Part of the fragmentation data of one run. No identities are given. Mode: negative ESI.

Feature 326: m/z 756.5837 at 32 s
730.529 999

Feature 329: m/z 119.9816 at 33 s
79.959 999

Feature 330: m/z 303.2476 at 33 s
59.014 999
79.959 972
80.963 47
96.960 72
191.180 47
205.194 63
231.208 47
259.239 141
276.160 47
285.224 54

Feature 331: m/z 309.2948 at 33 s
59.015 999

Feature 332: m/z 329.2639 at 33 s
59.014 133
255.232 75
285.255 106
309.281 999
311.234 41

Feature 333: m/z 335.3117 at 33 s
59.014 258
329.243 999

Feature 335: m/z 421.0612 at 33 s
44.999 216
135.030 469
163.001 460
177.015 275
203.034 120
205.011 834
213.016 190
217.011 119
219.032 179
229.014 345
231.028 317
241.011 319
243.026 126
247.023 999
257.008 523
259.020 303
275.014 174
285.003 769
287.016 196
303.011 209
303.228 865
315.013 113
345.237 143
361.023 210
375.033 230
377.047 113
393.048 118
403.029 200

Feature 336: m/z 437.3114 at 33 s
59.014 999

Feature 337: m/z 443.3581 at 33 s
59.014 999

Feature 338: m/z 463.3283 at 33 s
59.014 999

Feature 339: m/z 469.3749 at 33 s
59.014 999
61.988 83

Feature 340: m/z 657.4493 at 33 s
59.014 999
83.049 60
195.101 41
597.394 398

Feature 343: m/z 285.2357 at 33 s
59.015 159
61.989 56
83.050 99
174.105 83
201.019 123
213.022 273
229.012 44
238.967 44
257.008 999
279.237 51

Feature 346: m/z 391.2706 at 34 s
59.015 399
179.142 102
219.174 180
245.189 53
271.206 46
273.218 291
299.204 160
315.188 48
317.210 999

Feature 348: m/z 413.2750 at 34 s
59.014 999

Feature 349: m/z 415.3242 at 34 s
59.014 999
61.988 49

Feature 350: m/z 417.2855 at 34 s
59.014 761
61.987 216
191.137 52
299.236 160
325.216 115
343.222 999
390.261 68

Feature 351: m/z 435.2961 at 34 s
59.014 999

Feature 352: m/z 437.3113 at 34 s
59.014 999

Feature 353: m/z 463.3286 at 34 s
59.015 999

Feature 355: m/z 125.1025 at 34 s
45.994 59
61.989 999
79.957 59

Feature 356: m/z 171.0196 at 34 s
79.956 999
107.050 232

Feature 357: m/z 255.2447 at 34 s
41.997 162
59.013 999
61.990 162
71.015 81
79.957 660
80.968 323
87.008 162
96.959 323
98.963 81
107.051 162
107.982 162
110.979 243
115.006 162
117.053 81
119.975 81
127.004 162
131.036 162
132.020 81
149.989 81
153.983 81
155.995 81
171.013 498
175.032 162
183.017 81
184.018 81
191.071 162
211.049 81
227.028 243

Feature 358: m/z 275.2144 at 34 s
59.014 52
79.955 143
80.965 303
119.975 999
248.133 519
255.232 45

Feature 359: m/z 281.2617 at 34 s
41.999 999
119.976 63
248.129 50

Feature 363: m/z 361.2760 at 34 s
59.014 999

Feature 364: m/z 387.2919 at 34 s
59.014 999

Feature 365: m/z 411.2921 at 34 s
59.014 999

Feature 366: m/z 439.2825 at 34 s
59.014 999
61.987 196

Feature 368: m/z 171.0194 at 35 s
79.956 999
107.050 395

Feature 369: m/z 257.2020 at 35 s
46.998 130
59.017 521
61.987 261
79.955 999
81.028 130
83.054 261
96.960 521
98.952 261
107.048 391
109.069 130
119.979 130
121.038 130
123.081 130
149.080 261
157.027 130
166.065 112
168.992 112
171.015 261
172.018 261
173.018 130
174.079 130
177.128 112
179.999 112
185.018 130
201.172 130
202.048 130
224.998 130
239.164 130

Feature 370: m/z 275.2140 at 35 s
41.998 80
59.014 265
61.990 106
71.016 53
79.956 436
80.962 453
83.048 53
119.975 999
149.984 184
153.976 53
203.176 53
231.216 53
248.131 485
257.186 53

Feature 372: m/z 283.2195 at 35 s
41.997 200
59.013 599
61.990 200
79.954 400
80.967 200
82.029 200
83.049 799
85.025 200
96.961 400
97.065 200
109.063 200
119.050 200
119.967 200
121.033 200
123.079 200
135.076 400
138.024 200
146.067 200
159.056 200
165.020 200
169.087 200
171.081 400
174.109 599
175.084 200
184.980 200
185.099 200
220.148 400
277.216 999

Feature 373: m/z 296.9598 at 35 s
45.992 59
59.016 89
61.985 149
79.955 149
80.966 999
83.050 59
95.048 59
96.963 59
119.975 962
131.036 89
135.079 59
136.072 59
137.061 119
153.977 581
164.047 59
173.070 238
179.065 89
183.011 149
217.034 89
253.074 89
283.215 59

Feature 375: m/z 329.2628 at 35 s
45.000 156
59.015 312
61.990 234
78.917 234
79.955 390
80.963 390
83.050 78
87.006 234
106.979 78
133.066 78
134.057 156
143.061 78
146.998 78
150.024 78
153.977 78
161.131 78
162.064 78
174.022 78
175.076 78
179.116 156
195.137 156
221.157 234
244.059 234
249.071 156
251.200 156
255.234 999
284.918 312
285.255 234

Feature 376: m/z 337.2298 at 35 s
57.032 125
59.013 498
61.988 999
68.998 125
79.060 125
79.955 125
80.963 373
83.045 125
95.048 125
97.028 373
99.029 125
109.032 125
111.043 249
113.057 125
119.972 249
121.030 125
122.041 125
127.061 125
133.089 125
133.990 125
135.042 125
139.079 125
153.091 125
255.230 373
274.085 249
277.221 249
319.243 249
329.251 249

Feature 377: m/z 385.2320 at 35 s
59.014 617
61.990 100
83.048 43
85.029 302
119.051 100
163.003 230
165.015 123
175.078 43
190.995 999
193.013 399
209.008 43
218.991 178
271.025 43
285.039 43
299.022 57
311.018 43
313.024 101
339.017 89
357.015 132
367.005 546

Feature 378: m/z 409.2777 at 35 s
59.014 999

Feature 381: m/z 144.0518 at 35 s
41.006 66
42.001 44
57.977 573
61.988 205
65.998 366
68.016 44
111.989 109
114.033 254
115.044 999
116.050 918
117.036 219
126.036 896
142.031 603

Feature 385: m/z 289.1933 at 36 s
45.000 250
59.015 749
61.988 999
65.999 250
79.959 749
80.967 500
83.050 250
96.960 500
97.067 500
99.079 500
111.081 250
123.062 250
127.071 500
129.091 500
135.083 250
137.096 250
151.093 250
155.073 999
169.036 749
171.008 250
172.033 250
173.002 250
175.026 250
183.064 749
197.034 500
227.208 749
245.200 500
262.144 500

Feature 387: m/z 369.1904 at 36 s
61.987 137
80.966 69
83.048 69
96.960 69
151.001 103
151.105 69
161.019 103
163.001 137
169.998 69
177.019 172
183.015 172
188.009 69
199.009 103
205.013 658
211.041 69
217.013 188
239.032 103
251.196 69
255.037 69
257.042 103
269.044 69
275.201 69
277.181 69
279.023 103
283.031 103
289.192 137
295.224 999
323.015 103

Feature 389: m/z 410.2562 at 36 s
59.013 999
79.956 561
80.965 189
106.983 239
124.007 318

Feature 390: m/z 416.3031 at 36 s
59.013 251
61.987 63
410.233 999

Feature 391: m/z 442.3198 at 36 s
59.013 110
61.990 80
416.278 999

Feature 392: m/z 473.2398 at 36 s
59.014 999

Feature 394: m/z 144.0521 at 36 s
41.003 57
42.000 113
57.977 199
61.989 237
65.997 142
89.013 57
111.988 85
114.041 57
115.047 638
116.051 999
117.041 113
126.032 576
142.028 272

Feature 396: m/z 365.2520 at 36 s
59.014 61
61.987 81
71.050 41
79.959 61
85.030 41
119.978 41
123.046 41
125.094 41
151.076 41
181.126 41
207.136 41
241.103 41
245.187 41
247.200 81
273.183 81
285.079 41
291.196 999
297.260 41
305.091 61

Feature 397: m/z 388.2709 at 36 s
59.013 440
79.957 999
106.980 499
124.007 966

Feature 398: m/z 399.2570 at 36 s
249.186 202
281.251 116
293.175 500
325.196 299
388.249 999

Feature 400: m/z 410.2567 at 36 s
59.015 213
79.956 186
80.966 61
106.981 72
124.005 90
408.223 999

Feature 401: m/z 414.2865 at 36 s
59.014 93
61.987 77
410.230 999

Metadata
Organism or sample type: Haliotis discus hannai
Instrument: ABI Sciex 5600 TripleTOF
Acclimation: 30 °C for 62 days
Material: hepatopancreas
Method: negative ion mode, HILIC
Treatment: 31 °C acute heat for 3 hours
Run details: chromatography: HILIC; Acquity UPLC BEH Amide (100 x 2.1mm, 1.7µm); heat exposure: group H exposure to 31°C for 3hours
Title: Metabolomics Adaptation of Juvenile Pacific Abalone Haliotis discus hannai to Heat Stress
